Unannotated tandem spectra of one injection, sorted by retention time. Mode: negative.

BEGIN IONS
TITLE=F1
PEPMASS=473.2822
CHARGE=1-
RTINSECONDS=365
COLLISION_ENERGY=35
60.064 1
78.971 1
98.961 1
106.910 1
125.880 1
152.051 1
167.068 1
202.882 1
203.829 1
205.159 7
208.828 1
260.954 1
363.119 1
448.031 1
457.252 4
473.283 100
END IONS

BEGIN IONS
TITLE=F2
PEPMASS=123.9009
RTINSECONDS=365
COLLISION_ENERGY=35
53.906 1
61.987 5
82.029 1
82.040 2
123.901 100
END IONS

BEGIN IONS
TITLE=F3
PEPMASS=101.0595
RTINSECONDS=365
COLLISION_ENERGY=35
56.995 29
58.029 13
60.992 9
61.987 22
62.898 6
71.022 6
72.907 6
101.060 100
END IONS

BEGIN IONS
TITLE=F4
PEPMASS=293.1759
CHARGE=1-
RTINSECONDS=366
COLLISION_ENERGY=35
61.987 12
71.013 5
75.933 2
82.996 2
96.959 2
116.054 2
117.046 2
146.965 6
151.075 2
152.024 2
192.115 4
193.160 2
207.138 2
220.146 47
221.154 100
235.134 3
236.105 81
293.177 26
END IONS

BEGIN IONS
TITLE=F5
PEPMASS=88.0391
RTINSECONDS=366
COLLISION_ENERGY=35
54.988 16
67.011 16
67.032 18
69.938 15
71.043 15
72.999 16
84.069 15
88.039 100
END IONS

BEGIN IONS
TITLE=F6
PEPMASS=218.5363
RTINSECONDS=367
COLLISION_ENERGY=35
54.224 72
54.677 73
54.767 69
57.189 82
57.532 92
68.934 78
75.795 83
121.021 79
123.654 77
124.750 100
146.725 81
END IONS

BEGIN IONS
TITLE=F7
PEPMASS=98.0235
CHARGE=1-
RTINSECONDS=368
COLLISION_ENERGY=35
72.927 6
81.952 6
82.953 6
98.024 100
END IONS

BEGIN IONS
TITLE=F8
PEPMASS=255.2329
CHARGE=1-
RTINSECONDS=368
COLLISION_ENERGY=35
255.233 100
END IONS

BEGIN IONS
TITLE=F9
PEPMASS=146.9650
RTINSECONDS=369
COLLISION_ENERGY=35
61.987 100
119.024 1
END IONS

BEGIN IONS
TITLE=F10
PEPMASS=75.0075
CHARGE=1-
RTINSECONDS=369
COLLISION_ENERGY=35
59.966 19
72.754 4
75.008 100
END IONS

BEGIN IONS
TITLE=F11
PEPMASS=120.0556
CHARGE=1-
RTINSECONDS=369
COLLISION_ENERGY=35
50.898 5
52.990 4
54.920 5
61.987 13
72.892 6
73.001 6
103.919 6
120.056 100
END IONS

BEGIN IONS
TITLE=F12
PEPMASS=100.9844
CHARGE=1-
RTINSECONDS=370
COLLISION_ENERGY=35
56.995 100
58.029 27
60.992 33
82.895 18
END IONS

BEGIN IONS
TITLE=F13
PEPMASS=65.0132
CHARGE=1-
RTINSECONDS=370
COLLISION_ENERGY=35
64.006 3
64.349 1
64.969 3
64.989 3
65.013 100
END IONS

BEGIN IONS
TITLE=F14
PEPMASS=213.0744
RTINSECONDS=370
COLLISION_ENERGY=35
63.961 9
64.969 20
65.968 2
66.965 1
92.049 3
93.053 3
134.027 1
136.043 2
137.046 2
141.001 4
142.004 5
146.097 1
147.100 7
148.112 2
149.116 11
156.012 1
157.015 2
213.078 100
END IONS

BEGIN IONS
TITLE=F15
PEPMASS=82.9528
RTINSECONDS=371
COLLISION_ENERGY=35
66.958 6
82.953 100
END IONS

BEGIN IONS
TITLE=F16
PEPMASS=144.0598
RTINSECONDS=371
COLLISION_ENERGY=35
65.997 26
66.015 14
86.063 39
99.067 100
99.925 60
103.941 14
END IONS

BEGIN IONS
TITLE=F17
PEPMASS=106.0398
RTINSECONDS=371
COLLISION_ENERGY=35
56.926 1
59.995 8
62.961 1
64.018 11
65.013 13
66.940 1
72.908 1
96.095 1
97.046 1
106.040 100
END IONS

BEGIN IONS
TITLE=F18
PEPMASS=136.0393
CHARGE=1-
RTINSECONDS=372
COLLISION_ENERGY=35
92.049 100
107.972 53
109.941 66
136.039 95
END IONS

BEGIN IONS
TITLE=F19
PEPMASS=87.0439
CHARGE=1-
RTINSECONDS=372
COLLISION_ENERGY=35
53.426 4
69.748 4
69.789 5
76.135 5
87.044 100
END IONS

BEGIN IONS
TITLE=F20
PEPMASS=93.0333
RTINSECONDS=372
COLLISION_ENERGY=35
57.085 1
65.013 1
65.039 2
65.997 1
73.010 3
74.990 1
93.033 100
END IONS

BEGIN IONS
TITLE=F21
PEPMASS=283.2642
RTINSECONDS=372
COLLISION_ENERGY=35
283.264 100
END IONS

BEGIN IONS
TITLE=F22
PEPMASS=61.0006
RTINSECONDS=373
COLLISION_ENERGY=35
60.992 100
END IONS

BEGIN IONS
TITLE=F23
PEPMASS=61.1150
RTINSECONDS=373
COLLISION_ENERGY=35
60.992 100
END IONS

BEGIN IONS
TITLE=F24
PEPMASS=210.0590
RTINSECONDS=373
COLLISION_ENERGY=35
61.987 8
63.961 13
64.969 16
68.049 2
91.041 2
92.049 9
93.033 1
103.919 2
128.171 1
132.012 2
141.001 75
146.096 2
150.199 1
156.012 67
210.059 100
END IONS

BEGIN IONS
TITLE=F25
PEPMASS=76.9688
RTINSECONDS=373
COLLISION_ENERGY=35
59.966 3
59.984 4
76.969 100
END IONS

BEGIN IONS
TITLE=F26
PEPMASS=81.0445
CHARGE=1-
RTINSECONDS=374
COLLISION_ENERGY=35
64.018 6
65.013 18
68.975 1
81.045 100
END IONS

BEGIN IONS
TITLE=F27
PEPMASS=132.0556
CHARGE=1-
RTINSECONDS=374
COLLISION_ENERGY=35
64.018 14
65.013 21
67.029 74
73.012 9
77.013 22
81.045 17
91.029 100
93.000 11
97.081 9
105.045 34
132.056 99
END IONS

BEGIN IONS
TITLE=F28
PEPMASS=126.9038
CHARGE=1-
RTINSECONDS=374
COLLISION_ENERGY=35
67.997 1
82.877 1
83.026 1
126.904 100
END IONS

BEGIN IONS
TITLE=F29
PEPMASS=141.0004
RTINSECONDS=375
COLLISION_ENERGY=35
57.036 13
63.961 100
66.985 16
67.943 12
74.993 12
93.033 16
105.859 12
141.001 66
END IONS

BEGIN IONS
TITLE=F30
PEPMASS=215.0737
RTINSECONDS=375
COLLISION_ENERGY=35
64.969 1
65.957 11
66.965 20
92.049 2
93.053 4
93.976 1
114.935 1
116.933 1
122.893 1
138.039 3
139.042 1
142.996 3
144.000 5
144.008 4
147.100 7
149.116 13
158.007 2
159.011 2
171.020 1
171.102 1
186.898 1
215.074 100
END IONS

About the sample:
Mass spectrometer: Q Exactive
Study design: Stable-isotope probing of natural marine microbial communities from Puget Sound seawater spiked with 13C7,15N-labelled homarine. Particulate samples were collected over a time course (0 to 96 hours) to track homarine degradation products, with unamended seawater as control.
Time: 24 hours
Dose: 90 nM
Latitude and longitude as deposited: 48.15 N, 123.01 W
Method: HILIC negative mode DDA
Material: marine particulate matter on filter
Treatment: 13C7,15N-labelled homarine
Setting: Puget Sound seawater, 8 m depth, summer
Data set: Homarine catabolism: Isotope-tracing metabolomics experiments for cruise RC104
